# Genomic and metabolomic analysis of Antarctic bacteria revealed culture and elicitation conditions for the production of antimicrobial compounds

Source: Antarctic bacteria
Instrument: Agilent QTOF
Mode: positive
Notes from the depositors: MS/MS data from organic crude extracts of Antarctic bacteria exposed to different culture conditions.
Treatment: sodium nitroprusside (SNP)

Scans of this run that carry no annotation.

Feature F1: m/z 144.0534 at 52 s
|| mz || rel. int. ||
|| 77.0276 || 69 ||
|| 86.0810 || 64 ||
|| 91.0219 || 81 ||
|| 92.0381 || 28 ||
|| 98.0820 || 47 ||
|| 105.0417 || 50 ||
|| 114.0352 || 100 ||
|| 114.0573 || 18 ||
|| 117.0308 || 88 ||
|| 117.9933 || 22 ||
|| 118.0246 || 93 ||
|| 119.0456 || 19 ||
|| 119.0609 || 44 ||
|| 120.0656 || 91 ||
|| 125.9438 || 15 ||
|| 128.0341 || 83 ||

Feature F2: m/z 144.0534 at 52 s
|| mz || rel. int. ||
|| 51.0123 || 19 ||
|| 52.0088 || 5 ||
|| 53.0313 || 7 ||
|| 58.0578 || 5 ||
|| 62.0041 || 10 ||
|| 63.0131 || 27 ||
|| 64.0077 || 100 ||
|| 65.0286 || 19 ||
|| 66.0224 || 6 ||
|| 67.0274 || 6 ||
|| 74.9961 || 4 ||
|| 75.0095 || 9 ||
|| 77.0274 || 59 ||
|| 78.0345 || 11 ||
|| 90.0234 || 17 ||
|| 90.0388 || 6 ||
|| 91.0175 || 18 ||
|| 91.0419 || 15 ||
|| 92.0451 || 5 ||
|| 93.0330 || 7 ||
|| 94.0526 || 3 ||
|| 101.0281 || 6 ||
|| 104.0367 || 8 ||
|| 105.0448 || 4 ||
|| 115.0421 || 5 ||
|| 116.0453 || 8 ||
|| 117.0455 || 15 ||
|| 118.0259 || 21 ||
|| 126.0429 || 5 ||
|| 128.0463 || 9 ||
|| 131.0459 || 7 ||

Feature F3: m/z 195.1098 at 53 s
|| mz || rel. int. ||
|| 53.0231 || 4 ||
|| 56.0338 || 3 ||
|| 70.0477 || 100 ||
|| 71.0510 || 3 ||
|| 83.0311 || 3 ||
|| 84.0273 || 4 ||
|| 85.0224 || 3 ||
|| 98.0406 || 29 ||
|| 99.0419 || 5 ||
|| 101.0497 || 5 ||
|| 113.0852 || 5 ||
|| 122.0732 || 4 ||
|| 133.0520 || 3 ||
|| 141.0822 || 8 ||
|| 141.1158 || 6 ||
|| 169.1107 || 5 ||

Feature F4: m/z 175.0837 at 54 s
|| mz || rel. int. ||
|| 55.0017 || 7 ||
|| 65.0194 || 3 ||
|| 68.0323 || 13 ||
|| 77.0194 || 9 ||
|| 80.0300 || 10 ||
|| 81.0486 || 4 ||
|| 83.0291 || 7 ||
|| 91.0359 || 100 ||
|| 92.0397 || 18 ||
|| 105.0160 || 6 ||
|| 105.0504 || 4 ||
|| 115.0362 || 4 ||
|| 118.0211 || 7 ||
|| 118.0389 || 8 ||
|| 119.0550 || 7 ||
|| 121.0471 || 5 ||
|| 122.0371 || 8 ||
|| 122.0784 || 4 ||
|| 123.0701 || 5 ||
|| 130.0482 || 4 ||
|| 132.0046 || 4 ||
|| 132.0343 || 4 ||
|| 132.0491 || 10 ||
|| 133.0596 || 6 ||
|| 135.0761 || 3 ||
|| 136.0438 || 7 ||
|| 147.0672 || 5 ||
|| 148.0534 || 10 ||
|| 149.0646 || 10 ||
|| 149.0859 || 14 ||
|| 150.0459 || 13 ||
|| 161.0208 || 8 ||

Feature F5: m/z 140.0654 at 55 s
|| mz || rel. int. ||
|| 52.9804 || 9 ||
|| 53.9201 || 8 ||
|| 56.0302 || 30 ||
|| 56.9214 || 5 ||
|| 70.0447 || 21 ||
|| 80.9753 || 11 ||
|| 81.0335 || 34 ||
|| 85.0150 || 8 ||
|| 85.9849 || 20 ||
|| 94.0411 || 12 ||
|| 96.0554 || 100 ||
|| 96.9032 || 11 ||
|| 97.0132 || 9 ||
|| 97.0579 || 8 ||
|| 99.0709 || 13 ||
|| 112.0876 || 4 ||
|| 113.0810 || 13 ||
|| 114.0171 || 13 ||
|| 115.0282 || 18 ||
|| 117.0424 || 4 ||
|| 124.0887 || 9 ||
|| 125.0458 || 5 ||
|| 127.0295 || 13 ||
|| 128.0331 || 4 ||
|| 140.0648 || 6 ||

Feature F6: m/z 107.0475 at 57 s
|| mz || rel. int. ||
|| 49.9967 || 8 ||
|| 51.0026 || 100 ||
|| 51.9957 || 3 ||
|| 53.0182 || 20 ||
|| 54.9965 || 6 ||
|| 61.9923 || 7 ||
|| 63.0014 || 13 ||
|| 64.0082 || 3 ||
|| 68.0281 || 10 ||
|| 77.0160 || 28 ||
|| 78.0158 || 5 ||
|| 81.0100 || 4 ||

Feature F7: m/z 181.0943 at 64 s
|| mz || rel. int. ||
|| 84.0325 || 53 ||
|| 125.0598 || 100 ||
|| 126.0556 || 25 ||
|| 127.0764 || 27 ||
|| 152.0030 || 20 ||
|| 153.0893 || 32 ||
|| 154.0549 || 37 ||
|| 155.0622 || 34 ||

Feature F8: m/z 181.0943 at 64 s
|| mz || rel. int. ||
|| 54.0272 || 4 ||
|| 55.0478 || 4 ||
|| 56.0042 || 13 ||
|| 56.0424 || 8 ||
|| 57.0252 || 3 ||
|| 65.0287 || 13 ||
|| 68.0409 || 4 ||
|| 70.0564 || 100 ||
|| 71.0607 || 9 ||
|| 77.0286 || 19 ||
|| 80.0406 || 8 ||
|| 84.0330 || 12 ||
|| 97.0674 || 3 ||
|| 98.0491 || 4 ||
|| 101.0321 || 6 ||
|| 123.0421 || 4 ||
|| 125.0280 || 4 ||
|| 125.0601 || 13 ||
|| 127.0423 || 19 ||
|| 128.0371 || 10 ||
|| 128.0506 || 6 ||
|| 152.0421 || 3 ||
|| 154.0521 || 7 ||

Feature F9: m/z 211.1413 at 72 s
|| mz || rel. int. ||
|| 70.0560 || 100 ||
|| 71.0603 || 6 ||
|| 72.0356 || 7 ||
|| 86.0861 || 47 ||
|| 87.0862 || 8 ||
|| 98.0478 || 14 ||
|| 110.0507 || 5 ||
|| 114.0791 || 13 ||
|| 126.0632 || 5 ||
|| 138.1165 || 10 ||
|| 139.1197 || 6 ||
|| 155.1406 || 10 ||
|| 183.1364 || 14 ||
|| 184.1448 || 5 ||
|| 187.0593 || 6 ||

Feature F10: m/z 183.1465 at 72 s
|| mz || rel. int. ||
|| 55.0478 || 3 ||
|| 70.0547 || 30 ||
|| 71.0556 || 11 ||
|| 84.0720 || 5 ||
|| 86.0878 || 10 ||
|| 110.0513 || 4 ||
|| 127.0729 || 15 ||
|| 128.0780 || 7 ||
|| 137.0375 || 8 ||
|| 138.1167 || 100 ||
|| 139.1177 || 7 ||
|| 144.0697 || 4 ||
|| 155.1425 || 35 ||
|| 156.1431 || 15 ||

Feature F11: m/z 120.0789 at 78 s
|| mz || rel. int. ||
|| 49.9892 || 9 ||
|| 50.9972 || 100 ||
|| 51.9905 || 7 ||
|| 52.0028 || 3 ||
|| 53.0144 || 10 ||
|| 65.0129 || 21 ||
|| 68.0063 || 6 ||
|| 75.9999 || 4 ||
|| 77.0093 || 95 ||
|| 89.0040 || 3 ||
|| 91.0233 || 20 ||
|| 93.0238 || 5 ||
|| 102.0131 || 9 ||
|| 103.0216 || 3 ||
|| 118.0326 || 3 ||

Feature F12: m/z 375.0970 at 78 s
|| mz || rel. int. ||
|| 222.9698 || 70 ||
|| 315.1406 || 100 ||

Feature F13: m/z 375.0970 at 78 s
|| mz || rel. int. ||
|| 122.0464 || 23 ||
|| 159.0533 || 11 ||
|| 207.9877 || 4 ||
|| 215.0738 || 20 ||
|| 227.9860 || 5 ||
|| 229.0748 || 10 ||
|| 245.0076 || 100 ||
|| 246.0082 || 35 ||
|| 246.0841 || 4 ||
|| 246.9908 || 10 ||
|| 258.0876 || 14 ||
|| 259.0680 || 11 ||
|| 267.0902 || 17 ||
|| 268.0641 || 32 ||
|| 277.1284 || 11 ||
|| 300.9876 || 16 ||
|| 316.0244 || 16 ||
|| 317.0467 || 24 ||
|| 327.0570 || 25 ||
|| 339.0333 || 17 ||
|| 346.1310 || 26 ||
|| 347.9156 || 11 ||
|| 357.0526 || 81 ||
|| 357.1312 || 11 ||
|| 359.0502 || 9 ||
|| 359.1180 || 34 ||

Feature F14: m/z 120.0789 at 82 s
|| mz || rel. int. ||
|| 50.9978 || 31 ||
|| 52.0007 || 8 ||
|| 65.0106 || 14 ||
|| 77.0094 || 100 ||
|| 91.0244 || 19 ||
|| 102.0141 || 4 ||
|| 103.0231 || 4 ||

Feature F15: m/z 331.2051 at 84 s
|| mz || rel. int. ||
|| 53.0314 || 37 ||
|| 71.0084 || 43 ||
|| 85.0555 || 58 ||
|| 95.0222 || 27 ||
|| 98.0874 || 13 ||
|| 102.0895 || 36 ||
|| 105.0596 || 13 ||
|| 107.0430 || 37 ||
|| 110.0601 || 41 ||
|| 121.0572 || 100 ||
|| 122.0453 || 37 ||
|| 136.0633 || 6 ||
|| 137.0644 || 24 ||
|| 138.0403 || 31 ||
|| 140.0938 || 9 ||
|| 146.0545 || 44 ||
|| 158.0840 || 37 ||
|| 170.0450 || 31 ||
|| 174.0824 || 39 ||
|| 175.0958 || 3 ||
|| 179.0771 || 35 ||
|| 186.9862 || 8 ||
|| 187.0855 || 19 ||
|| 192.0853 || 29 ||
|| 205.0636 || 26 ||
|| 210.0800 || 36 ||
|| 239.1439 || 32 ||
|| 241.1039 || 16 ||
|| 246.9097 || 6 ||
|| 261.0781 || 37 ||
|| 271.1111 || 19 ||
|| 272.1145 || 47 ||
|| 273.1026 || 43 ||
|| 274.1525 || 31 ||

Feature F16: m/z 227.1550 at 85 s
|| mz || rel. int. ||
|| 57.0467 || 10 ||
|| 84.0718 || 4 ||
|| 86.0900 || 100 ||
|| 87.0920 || 19 ||
|| 90.0366 || 5 ||
|| 91.0465 || 13 ||
|| 92.0464 || 4 ||
|| 94.0569 || 13 ||
|| 96.0353 || 14 ||
|| 98.0536 || 9 ||
|| 105.0273 || 10 ||
|| 109.0487 || 7 ||
|| 110.0884 || 11 ||
|| 131.0439 || 4 ||
|| 135.0910 || 7 ||
|| 136.0952 || 7 ||
|| 142.0553 || 4 ||
|| 154.1505 || 32 ||
|| 155.1515 || 4 ||
|| 156.0701 || 9 ||
|| 158.0631 || 7 ||
|| 160.9886 || 4 ||
|| 165.1291 || 5 ||
|| 182.0941 || 7 ||
|| 183.1525 || 9 ||
|| 184.1020 || 9 ||
|| 184.1559 || 6 ||
|| 185.0441 || 8 ||
|| 185.0637 || 12 ||
|| 186.0559 || 4 ||
|| 188.0990 || 5 ||
|| 193.0586 || 5 ||
|| 199.1695 || 9 ||
|| 200.0978 || 6 ||
|| 209.0622 || 10 ||
|| 211.1137 || 3 ||

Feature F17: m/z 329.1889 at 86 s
|| mz || rel. int. ||
|| 137.1083 || 2 ||
|| 144.9115 || 1 ||
|| 165.0654 || 2 ||
|| 230.9689 || 1 ||
|| 231.1087 || 1 ||
|| 241.0935 || 1 ||
|| 272.0654 || 1 ||
|| 284.1207 || 2 ||
|| 286.1042 || 1 ||
|| 288.1486 || 1 ||
|| 301.0945 || 1 ||
|| 301.1424 || 3 ||
|| 311.1289 || 2 ||
|| 312.1145 || 1 ||
|| 314.1795 || 1 ||
|| 327.1091 || 1 ||
|| 329.1903 || 100 ||

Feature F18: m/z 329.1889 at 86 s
|| mz || rel. int. ||
|| 70.0641 || 29 ||
|| 72.0410 || 27 ||
|| 80.0439 || 48 ||
|| 82.0628 || 100 ||
|| 103.0509 || 57 ||
|| 105.0651 || 23 ||
|| 120.0770 || 81 ||
|| 121.0752 || 42 ||
|| 122.0697 || 54 ||
|| 127.0559 || 33 ||
|| 131.0503 || 22 ||
|| 132.0770 || 55 ||
|| 133.0610 || 48 ||
|| 136.0570 || 28 ||
|| 149.0387 || 30 ||
|| 155.1517 || 23 ||
|| 161.0288 || 28 ||
|| 162.0857 || 25 ||
|| 165.0932 || 29 ||
|| 166.1379 || 67 ||
|| 167.1518 || 36 ||
|| 168.0575 || 69 ||
|| 169.0785 || 22 ||
|| 175.0871 || 36 ||
|| 177.1355 || 36 ||
|| 194.0654 || 57 ||
|| 199.0794 || 35 ||
|| 201.0532 || 24 ||
|| 203.1450 || 33 ||
|| 203.9973 || 31 ||
|| 210.0612 || 30 ||
|| 216.1552 || 56 ||
|| 242.0506 || 23 ||
|| 255.0035 || 22 ||
|| 261.0884 || 25 ||
|| 271.1014 || 54 ||

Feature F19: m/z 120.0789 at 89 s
|| mz || rel. int. ||
|| 50.9975 || 60 ||
|| 65.0104 || 17 ||
|| 77.0099 || 100 ||
|| 78.0115 || 9 ||
|| 80.0191 || 3 ||
|| 91.0232 || 17 ||
|| 102.0156 || 4 ||
|| 103.0213 || 5 ||

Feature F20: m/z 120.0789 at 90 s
|| mz || rel. int. ||
|| 65.0107 || 5 ||
|| 77.0100 || 66 ||
|| 78.0120 || 10 ||
|| 91.0244 || 5 ||
|| 92.0178 || 9 ||
|| 93.0394 || 13 ||
|| 94.0315 || 4 ||
|| 100.9039 || 4 ||
|| 103.0225 || 100 ||
|| 104.0275 || 14 ||
|| 105.0243 || 4 ||
|| 108.0335 || 10 ||

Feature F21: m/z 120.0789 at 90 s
|| mz || rel. int. ||
|| 50.9969 || 60 ||
|| 62.9955 || 4 ||
|| 65.0098 || 11 ||
|| 66.9995 || 29 ||
|| 76.9804 || 14 ||
|| 77.0086 || 100 ||
|| 78.0151 || 5 ||
|| 91.0237 || 35 ||
|| 92.8671 || 4 ||
|| 93.0238 || 3 ||
|| 104.0312 || 16 ||

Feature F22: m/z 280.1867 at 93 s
|| mz || rel. int. ||
|| 82.0658 || 22 ||
|| 125.0849 || 10 ||
|| 130.0564 || 24 ||
|| 152.0590 || 44 ||
|| 156.1002 || 7 ||
|| 168.0897 || 47 ||
|| 177.0773 || 12 ||
|| 209.1117 || 18 ||
|| 211.0957 || 18 ||
|| 233.1408 || 37 ||
|| 235.1536 || 22 ||
|| 262.1707 || 60 ||
|| 263.1681 || 100 ||
|| 263.1969 || 38 ||
|| 264.1716 || 18 ||
|| 276.8254 || 4 ||

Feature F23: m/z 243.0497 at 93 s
|| mz || rel. int. ||
|| 71.0763 || 73 ||
|| 83.0783 || 43 ||
|| 105.0617 || 69 ||
|| 109.0520 || 50 ||
|| 112.0678 || 15 ||
|| 120.0724 || 48 ||
|| 136.0868 || 46 ||
|| 137.0593 || 16 ||
|| 141.0597 || 51 ||
|| 172.1093 || 35 ||
|| 173.1640 || 6 ||
|| 174.1161 || 16 ||
|| 200.0927 || 100 ||
|| 214.0655 || 16 ||
|| 215.1448 || 26 ||
|| 216.1249 || 14 ||
|| 228.0950 || 86 ||

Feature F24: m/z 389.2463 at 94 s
|| mz || rel. int. ||
|| 283.1290 || 34 ||
|| 298.0379 || 100 ||
|| 307.1506 || 63 ||

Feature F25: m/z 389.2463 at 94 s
|| mz || rel. int. ||
|| 97.0382 || 31 ||
|| 119.0440 || 45 ||
|| 122.0851 || 19 ||
|| 152.1321 || 60 ||
|| 174.1176 || 25 ||
|| 181.0291 || 100 ||
|| 190.1021 || 86 ||
|| 212.1402 || 10 ||
|| 219.9903 || 57 ||
|| 223.1297 || 52 ||
|| 247.0926 || 55 ||
|| 247.1165 || 80 ||
|| 255.1470 || 31 ||
|| 267.0963 || 27 ||
|| 267.1312 || 43 ||
|| 300.1203 || 28 ||
|| 313.1795 || 39 ||
|| 331.2085 || 26 ||

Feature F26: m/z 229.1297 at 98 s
|| mz || rel. int. ||
|| 58.0693 || 42 ||
|| 107.0391 || 33 ||
|| 115.9638 || 31 ||
|| 122.0753 || 55 ||
|| 123.0840 || 49 ||
|| 136.0546 || 39 ||
|| 188.0972 || 56 ||
|| 191.0646 || 22 ||
|| 196.0786 || 31 ||
|| 201.1017 || 14 ||
|| 203.1115 || 100 ||
|| 211.1161 || 28 ||
|| 214.0723 || 21 ||
|| 214.0988 || 38 ||
|| 215.1110 || 47 ||
|| 217.0608 || 35 ||

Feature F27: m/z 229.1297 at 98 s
|| mz || rel. int. ||
|| 67.0472 || 15 ||
|| 69.0496 || 17 ||
|| 70.0536 || 17 ||
|| 83.0499 || 6 ||
|| 105.0600 || 7 ||
|| 107.0425 || 26 ||
|| 110.0830 || 8 ||
|| 117.0579 || 15 ||
|| 121.0701 || 5 ||
|| 122.0745 || 100 ||
|| 123.0564 || 13 ||
|| 123.0831 || 42 ||
|| 135.0810 || 26 ||
|| 138.0706 || 57 ||
|| 144.0707 || 8 ||
|| 144.1263 || 8 ||
|| 160.0849 || 13 ||
|| 161.0716 || 8 ||
|| 161.0939 || 7 ||
|| 173.0802 || 10 ||
|| 183.0924 || 20 ||
|| 184.0641 || 8 ||
|| 184.1019 || 9 ||
|| 185.0770 || 15 ||
|| 186.1076 || 6 ||
|| 187.0367 || 8 ||
|| 188.1196 || 11 ||
|| 189.0294 || 6 ||
|| 196.0721 || 17 ||
|| 201.1018 || 24 ||
|| 202.0784 || 10 ||
|| 202.0976 || 5 ||
|| 203.1018 || 10 ||
|| 211.0924 || 34 ||
|| 212.1093 || 22 ||
|| 213.0871 || 7 ||

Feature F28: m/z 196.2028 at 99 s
|| mz || rel. int. ||
|| 55.0477 || 21 ||
|| 67.0475 || 41 ||
|| 68.9587 || 25 ||
|| 69.0639 || 28 ||
|| 70.0551 || 30 ||
|| 84.0712 || 54 ||
|| 86.0881 || 27 ||
|| 95.0799 || 41 ||
|| 96.0596 || 28 ||
|| 96.0727 || 25 ||
|| 98.0901 || 21 ||
|| 99.0202 || 23 ||
|| 105.0233 || 18 ||
|| 114.0362 || 22 ||
|| 124.9822 || 30 ||
|| 125.1041 || 32 ||
|| 126.1218 || 85 ||
|| 128.0219 || 27 ||
|| 142.1513 || 29 ||
|| 152.0437 || 22 ||
|| 153.0973 || 17 ||
|| 154.0581 || 33 ||
|| 154.0972 || 31 ||
|| 154.1490 || 100 ||
|| 155.0498 || 28 ||
|| 155.0978 || 16 ||
|| 155.1552 || 41 ||
|| 156.0600 || 42 ||
|| 163.1094 || 31 ||
|| 165.0407 || 20 ||
|| 167.1483 || 16 ||
|| 168.1675 || 47 ||
|| 172.0297 || 22 ||
|| 178.1097 || 26 ||
|| 178.1273 || 37 ||
|| 180.0592 || 16 ||

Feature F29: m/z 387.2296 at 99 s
|| mz || rel. int. ||
|| 71.0777 || 51 ||
|| 95.0525 || 39 ||
|| 96.0729 || 64 ||
|| 98.9655 || 40 ||
|| 103.0448 || 37 ||
|| 107.0404 || 47 ||
|| 111.0837 || 59 ||
|| 118.0630 || 69 ||
|| 119.0557 || 62 ||
|| 122.0443 || 44 ||
|| 129.0024 || 100 ||
|| 133.0076 || 47 ||
|| 149.0660 || 42 ||
|| 158.0570 || 58 ||
|| 161.0538 || 37 ||
|| 165.0905 || 39 ||
|| 169.0681 || 37 ||
|| 172.0697 || 51 ||
|| 187.0793 || 43 ||
|| 188.0984 || 37 ||
|| 195.0928 || 39 ||
|| 202.1177 || 34 ||
|| 206.0693 || 36 ||
|| 212.0726 || 58 ||
|| 235.0746 || 55 ||
|| 243.1066 || 70 ||
|| 261.0546 || 59 ||
|| 289.0890 || 83 ||
|| 302.1254 || 36 ||
|| 302.1911 || 40 ||
|| 312.1538 || 37 ||
|| 313.1926 || 38 ||
|| 316.2353 || 53 ||
|| 318.1140 || 38 ||
|| 339.1513 || 59 ||
|| 346.1832 || 34 ||

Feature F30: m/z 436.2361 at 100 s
|| mz || rel. int. ||
|| 86.0920 || 13 ||
|| 93.0597 || 22 ||
|| 133.0555 || 11 ||
|| 138.0403 || 8 ||
|| 148.0673 || 21 ||
|| 152.0187 || 67 ||
|| 170.0313 || 36 ||
|| 171.0296 || 8 ||
|| 189.0877 || 12 ||
|| 190.0693 || 12 ||
|| 201.0881 || 13 ||
|| 207.0994 || 19 ||
|| 217.0780 || 10 ||
|| 220.1013 || 15 ||
|| 235.0995 || 13 ||
|| 237.1063 || 100 ||
|| 238.1081 || 15 ||
|| 247.0863 || 20 ||
|| 253.1020 || 37 ||
|| 255.1068 || 15 ||
|| 265.1006 || 11 ||
|| 267.1866 || 8 ||
|| 268.1742 || 22 ||
|| 283.1110 || 8 ||
|| 283.1250 || 9 ||
|| 291.1585 || 14 ||
|| 303.0934 || 9 ||
|| 306.0711 || 10 ||
|| 307.1829 || 16 ||
|| 352.1749 || 21 ||
|| 367.1151 || 21 ||
|| 376.0903 || 12 ||
|| 382.1654 || 11 ||
|| 388.2194 || 11 ||
|| 407.2192 || 26 ||
|| 418.2191 || 29 ||
